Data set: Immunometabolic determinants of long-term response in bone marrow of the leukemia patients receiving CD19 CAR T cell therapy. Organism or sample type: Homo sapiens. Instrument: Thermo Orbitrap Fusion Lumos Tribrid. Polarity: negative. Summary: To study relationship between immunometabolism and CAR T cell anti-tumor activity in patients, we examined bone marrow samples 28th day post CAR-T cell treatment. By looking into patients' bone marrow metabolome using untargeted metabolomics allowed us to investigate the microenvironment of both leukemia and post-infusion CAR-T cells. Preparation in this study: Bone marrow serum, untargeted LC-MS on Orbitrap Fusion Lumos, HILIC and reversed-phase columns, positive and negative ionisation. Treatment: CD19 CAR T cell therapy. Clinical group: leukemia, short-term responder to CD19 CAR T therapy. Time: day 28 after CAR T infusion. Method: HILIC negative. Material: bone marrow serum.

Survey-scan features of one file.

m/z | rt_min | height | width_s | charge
328.1264 | 5.70 | 9.9e4 | 5 | -
331.1764 | 5.71 | 8.2e5 | 3 | 1
277.0052 | 5.71 | 2.1e5 | 10 | -
336.1355 | 5.71 | 2.1e5 | 4 | 1
208.9346 | 5.71 | 1.4e5 | 10 | -
300.1354 | 5.71 | 1.1e5 | 3 | -
350.1084 | 5.72 | 2.2e5 | 5 | -
141.0921 | 5.72 | 1.1e5 | 3 | -
272.8832 | 5.73 | 1.9e5 | 10 | -
232.9247 | 5.73 | 1.5e5 | 10 | -
403.1375 | 5.73 | 9.3e4 | 2 | -
134.0611 | 5.74 | 6.2e5 | 3 | 1
309.0454 | 5.74 | 4.4e5 | 6 | 1
304.0804 | 5.74 | 4.3e5 | 4 | 1
277.9762 | 5.74 | 3.6e5 | 3 | -
260.0543 | 5.74 | 2.7e5 | 3 | -
379.0913 | 5.74 | 2.7e5 | 2 | -
294.9776 | 5.74 | 2.7e5 | 6 | 1
347.0104 | 5.74 | 2.3e5 | 3 | 1
263.0286 | 5.74 | 2.3e5 | 3 | -
352.0164 | 5.74 | 1.8e5 | 3 | -
181.0004 | 5.74 | 1.6e5 | 17 | -
457.2367 | 5.74 | 1.6e5 | 3 | -
236.0096 | 5.74 | 1.5e5 | 3 | -
194.0454 | 5.74 | 1.3e5 | 3 | -
180.0290 | 5.74 | 1.3e5 | 6 | -
258.0479 | 5.74 | 1.2e5 | 6 | -
367.1036 | 5.74 | 1.1e5 | 5 | -
425.1198 | 5.74 | 1.0e5 | 2 | -
235.9536 | 5.74 | 9.3e4 | 10 | -
288.0489 | 5.74 | 8.5e4 | 3 | -
236.9529 | 5.74 | 7.5e4 | 12 | -
210.9316 | 5.74 | 7.3e4 | 10 | -
497.2762 | 5.75 | 3.0e5 | 3 | 1
255.6308 | 5.76 | 1.3e6 | 2 | 2
512.2690 | 5.76 | 5.7e5 | 2 | 1
313.1196 | 5.76 | 1.6e5 | 3 | -
511.3028 | 5.76 | 1.5e5 | 2 | -
548.2328 | 5.76 | 1.5e5 | 2 | -
530.3101 | 5.76 | 1.3e5 | 2 | -
534.2514 | 5.76 | 7.9e4 | 3 | -
499.2918 | 5.76 | 8.0e5 | 2 | 1
529.2060 | 5.76 | 7.7e5 | 3 | 1
287.2018 | 5.76 | 2.0e5 | 2 | -
178.2967 | 5.76 | 1.1e5 | 2 | -
255.9681 | 5.76 | 7.9e4 | 7 | -
610.3243 | 5.77 | 5.4e5 | 2 | 1
269.1507 | 5.77 | 2.6e5 | 2 | 1
491.3231 | 5.77 | 7.4e4 | 3 | -
583.2571 | 5.78 | 8.6e5 | 3 | 1
328.1623 | 5.78 | 2.4e5 | 3 | 2
193.0618 | 5.78 | 1.4e5 | 3 | -
147.0663 | 5.78 | 1.2e5 | 14 | -
473.1456 | 5.79 | 6.5e5 | 4 | 1
154.0371 | 5.79 | 2.4e5 | 5 | -
196.9943 | 5.79 | 1.5e5 | 8 | -
111.0312 | 5.79 | 1.4e5 | 6 | -
142.9986 | 5.79 | 1.1e5 | 20 | -
234.9758 | 5.79 | 1.0e5 | 25 | -
686.3571 | 5.79 | 9.6e4 | 3 | 1
114.9363 | 5.79 | 8.9e4 | 18 | -
188.0929 | 5.79 | 8.2e4 | 4 | -
305.0589 | 5.79 | 7.9e4 | 5 | -
229.0693 | 5.80 | 8.9e5 | 4 | 1
310.1872 | 5.80 | 6.8e5 | 3 | 1
217.0030 | 5.80 | 5.1e5 | 16 | 1
190.0544 | 5.80 | 3.3e5 | 4 | 1
266.1609 | 5.80 | 2.7e5 | 3 | -
261.0292 | 5.80 | 1.8e5 | 14 | -
295.1147 | 5.80 | 1.6e5 | 3 | -
269.1354 | 5.80 | 1.2e5 | 3 | -
294.1558 | 5.80 | 1.1e5 | 3 | -
123.0200 | 5.80 | 1.0e5 | 8 | -
223.0643 | 5.80 | 9.0e4 | 4 | -
267.1086 | 5.80 | 8.2e4 | 3 | -
268.1038 | 5.80 | 8.0e4 | 2 | -
119.0169 | 5.81 | 8.5e5 | 10 | -
185.0431 | 5.81 | 5.9e5 | 15 | 1
188.0353 | 5.81 | 3.0e5 | 3 | -
144.0454 | 5.81 | 2.5e5 | 6 | -
188.0177 | 5.81 | 1.5e5 | 4 | -
202.9653 | 5.81 | 8.0e4 | 5 | -
94.9806 | 5.82 | 5.8e5 | 7 | -
172.9579 | 5.82 | 3.1e5 | 9 | -
179.0462 | 5.82 | 1.2e5 | 4 | -
213.0380 | 5.82 | 1.2e5 | 4 | -
154.9474 | 5.82 | 9.6e4 | 8 | -
76.9700 | 5.82 | 8.9e4 | 5 | -
269.9837 | 5.82 | 8.6e4 | 3 | -
101.0244 | 5.83 | 7.0e5 | 7 | 1
166.0180 | 5.83 | 2.6e5 | 11 | -
208.9345 | 5.84 | 3.5e5 | 2 | -
159.9392 | 5.84 | 2.3e5 | 9 | 1
255.6308 | 5.84 | 1.7e5 | 2 | -
146.9659 | 5.84 | 1.6e5 | 2 | -
160.9987 | 5.84 | 1.5e5 | 2 | -
210.9315 | 5.84 | 1.4e5 | 3 | -
156.9446 | 5.84 | 9.1e4 | 27 | -
512.2690 | 5.84 | 8.2e4 | 2 | -
320.1271 | 5.84 | 7.7e4 | 2 | -
125.8999 | 5.84 | 7.7e4 | 16 | -
117.9286 | 5.85 | 3.8e5 | 5 | -
123.9020 | 5.85 | 1.8e5 | 17 | -
114.9340 | 5.85 | 1.8e5 | 4 | -
119.9469 | 5.85 | 1.6e5 | 3 | -
239.0093 | 5.85 | 1.5e5 | 2 | -
118.9268 | 5.85 | 9.5e4 | 5 | -
216.8537 | 5.85 | 7.5e4 | 3 | -
263.9498 | 5.86 | 7.7e5 | 3 | 1
194.9059 | 5.86 | 3.7e5 | 5 | -
227.0440 | 5.86 | 3.2e5 | 3 | -
160.9356 | 5.86 | 2.2e5 | 4 | -
163.0401 | 5.86 | 2.0e5 | 3 | -
226.9964 | 5.86 | 2.0e5 | 4 | -
201.8021 | 5.86 | 1.9e5 | 3 | -
156.0666 | 5.86 | 1.8e5 | 3 | -
199.0379 | 5.86 | 1.6e5 | 3 | -
79.9573 | 5.86 | 1.6e5 | 10 | -
236.9529 | 5.86 | 1.4e5 | 3 | -
371.1048 | 5.86 | 1.2e5 | 3 | -
273.0074 | 5.86 | 1.1e5 | 3 | -
170.8332 | 5.86 | 1.1e5 | 3 | -
476.1833 | 5.86 | 1.0e5 | 3 | -
229.0410 | 5.86 | 1.0e5 | 3 | -
225.0518 | 5.86 | 1.0e5 | 4 | -
193.8154 | 5.86 | 9.8e4 | 3 | -
152.8837 | 5.86 | 8.9e4 | 3 | -
150.8866 | 5.86 | 8.3e4 | 2 | -
168.8363 | 5.86 | 7.5e4 | 3 | -
158.0207 | 5.86 | 7.3e4 | 4 | -
238.9129 | 5.86 | 7.3e4 | 3 | -
176.0387 | 5.86 | 1.2e6 | 3 | -
94.9251 | 5.86 | 9.8e5 | 3 | -
132.9002 | 5.86 | 9.6e5 | 3 | -
153.8686 | 5.86 | 8.0e5 | 4 | -
488.1931 | 5.86 | 7.3e5 | 2 | 1
191.0198 | 5.86 | 5.6e5 | 5 | 1
155.8657 | 5.86 | 5.0e5 | 4 | -
144.8697 | 5.86 | 3.9e5 | 3 | -
213.0171 | 5.86 | 3.8e5 | 3 | -
239.9055 | 5.86 | 3.8e5 | 3 | -
146.8667 | 5.86 | 3.7e5 | 3 | -
183.1390 | 5.86 | 3.7e5 | 4 | -
128.9992 | 5.86 | 3.4e5 | 3 | -
444.2760 | 5.86 | 2.9e5 | 2 | 1
162.8425 | 5.86 | 2.8e5 | 3 | -
164.8392 | 5.86 | 2.5e5 | 3 | -
469.1621 | 5.86 | 2.3e5 | 2 | -
173.0042 | 5.86 | 2.3e5 | 5 | -
157.0367 | 5.86 | 2.3e5 | 4 | -
215.0327 | 5.86 | 2.2e5 | 3 | -
241.9026 | 5.86 | 2.2e5 | 3 | -
130.9962 | 5.86 | 2.2e5 | 3 | -
223.0288 | 5.86 | 2.1e5 | 3 | -
96.9221 | 5.86 | 1.9e5 | 3 | -
138.8900 | 5.86 | 1.8e5 | 3 | -
225.0260 | 5.86 | 1.8e5 | 3 | -
484.2841 | 5.86 | 1.4e5 | 2 | -
200.0331 | 5.86 | 1.4e5 | 3 | -
169.8341 | 5.86 | 1.3e5 | 4 | -
166.8355 | 5.86 | 1.3e5 | 3 | -
214.9964 | 5.86 | 1.3e5 | 5 | -
215.0141 | 5.86 | 1.2e5 | 3 | -
108.9019 | 5.86 | 1.2e5 | 3 | -
148.8637 | 5.86 | 1.2e5 | 3 | -
167.8366 | 5.86 | 1.2e5 | 4 | -
329.1526 | 5.86 | 1.1e5 | 3 | -
195.0448 | 5.86 | 1.1e5 | 3 | -
263.1054 | 5.86 | 1.1e5 | 3 | -
255.1140 | 5.86 | 1.1e5 | 18 | -
192.0303 | 5.86 | 1.0e5 | 11 | -
253.1347 | 5.86 | 1.0e5 | 4 | -
283.1188 | 5.86 | 1.0e5 | 3 | -
425.1721 | 5.86 | 9.8e4 | 2 | -
201.0262 | 5.86 | 9.7e4 | 4 | -
200.0424 | 5.86 | 9.6e4 | 3 | -
154.8688 | 5.86 | 9.4e4 | 3 | -
185.0222 | 5.86 | 9.4e4 | 3 | -
197.0317 | 5.86 | 9.3e4 | 3 | -
217.0283 | 5.86 | 9.1e4 | 3 | -
202.0302 | 5.86 | 9.0e4 | 3 | -
225.1133 | 5.86 | 8.9e4 | 3 | -
220.9710 | 5.86 | 8.7e4 | 3 | -
213.1132 | 5.86 | 8.5e4 | 4 | -
321.1709 | 5.86 | 8.3e4 | 2 | -
157.8628 | 5.86 | 8.2e4 | 3 | -
174.0458 | 5.86 | 8.0e4 | 4 | -
137.9866 | 5.86 | 7.7e4 | 4 | -
175.0013 | 5.86 | 7.6e4 | 5 | -
581.2414 | 5.86 | 7.6e4 | 2 | -
172.8425 | 5.86 | 7.3e4 | 2 | -
261.8924 | 5.87 | 2.2e5 | 4 | -
267.0735 | 5.87 | 1.7e5 | 4 | -
328.1623 | 5.87 | 1.2e5 | 4 | -
255.8222 | 5.88 | 1.1e6 | 5 | -
257.8192 | 5.88 | 9.8e5 | 5 | -
309.1013 | 5.88 | 3.6e5 | 2 | -
259.8161 | 5.88 | 3.4e5 | 5 | -
263.8894 | 5.88 | 1.6e5 | 4 | -
219.8454 | 5.88 | 1.5e5 | 5 | -
